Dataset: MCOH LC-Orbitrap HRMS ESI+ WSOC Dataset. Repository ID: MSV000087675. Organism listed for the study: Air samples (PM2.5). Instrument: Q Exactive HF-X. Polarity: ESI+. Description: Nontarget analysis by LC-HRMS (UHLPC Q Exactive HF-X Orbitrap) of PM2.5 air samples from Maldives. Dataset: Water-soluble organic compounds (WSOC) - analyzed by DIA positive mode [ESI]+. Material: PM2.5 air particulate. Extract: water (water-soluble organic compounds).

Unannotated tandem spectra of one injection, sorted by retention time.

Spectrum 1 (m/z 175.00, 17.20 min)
63.0230 (34) 65.0386 (63) 83.0929 (24) 95.0533 (21) 121.0283 (53) 121.0395 (31) 133.0282 (23) 135.0439 (31)
149.0232 (100) 163.0387 (63)

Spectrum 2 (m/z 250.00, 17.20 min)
57.0701 (48) 65.0387 (40) 69.9924 (40) 81.0772 (38) 91.0593 (43) 95.0897 (43) 113.0344 (55) 149.0232 (100)
200.0664 (35) 244.0925 (50)

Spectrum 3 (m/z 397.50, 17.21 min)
55.0545 (14) 57.0701 (18) 59.0606 (100) 67.0543 (12) 79.0589 (12) 81.0772 (12) 89.0657 (24) 91.0593 (17)
133.0857 (17) 371.1622 (12)

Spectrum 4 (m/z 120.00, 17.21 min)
55.0545 (49) 58.0653 (30) 59.0493 (80) 65.0387 (100) 67.0543 (38) 79.0589 (39) 91.0593 (49) 95.0533 (33)
100.0790 (35) 107.0502 (28)

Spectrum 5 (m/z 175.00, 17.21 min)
63.0230 (35) 65.0386 (68) 83.0929 (23) 95.0533 (25) 121.0283 (54) 121.0394 (31) 133.0282 (24) 135.0439 (34)
149.0232 (100) 163.0387 (63)

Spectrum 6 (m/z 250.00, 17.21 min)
57.0701 (54) 65.0386 (45) 69.9923 (53) 81.0771 (40) 91.0593 (47) 95.0897 (45) 113.0344 (62) 149.0232 (100)
200.0663 (38) 244.0925 (58)

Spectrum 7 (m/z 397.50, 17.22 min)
55.0545 (13) 57.0701 (19) 59.0606 (100) 67.0543 (12) 79.0589 (12) 81.0772 (13) 89.0657 (23) 91.0593 (17)
133.0857 (17) 371.1622 (10)

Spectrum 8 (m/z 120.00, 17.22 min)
55.0545 (52) 58.0653 (33) 59.0493 (89) 60.0446 (29) 65.0387 (100) 67.0543 (41) 79.0589 (38) 91.0593 (52)
95.0534 (33) 100.0790 (38)

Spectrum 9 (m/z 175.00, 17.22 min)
63.0230 (39) 65.0387 (71) 83.0930 (25) 95.0534 (25) 121.0283 (55) 121.0395 (33) 133.0282 (25) 135.0439 (32)
149.0232 (100) 163.0387 (66)

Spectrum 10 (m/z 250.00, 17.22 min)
55.0545 (47) 57.0701 (55) 69.0699 (67) 69.9923 (49) 81.0771 (49) 83.0929 (44) 95.0897 (52) 113.0344 (64)
149.0232 (100) 244.0924 (59)

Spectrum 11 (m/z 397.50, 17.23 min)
55.0545 (14) 57.0701 (21) 59.0606 (100) 67.0543 (13) 79.0589 (12) 81.0772 (14) 89.0657 (27) 91.0593 (19)
133.0857 (19) 371.1623 (12)

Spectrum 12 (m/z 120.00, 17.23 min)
55.0545 (59) 58.0653 (34) 59.0493 (83) 65.0387 (100) 67.0543 (48) 69.0699 (33) 79.0589 (41) 91.0593 (53)
98.9874 (56) 100.0790 (43)
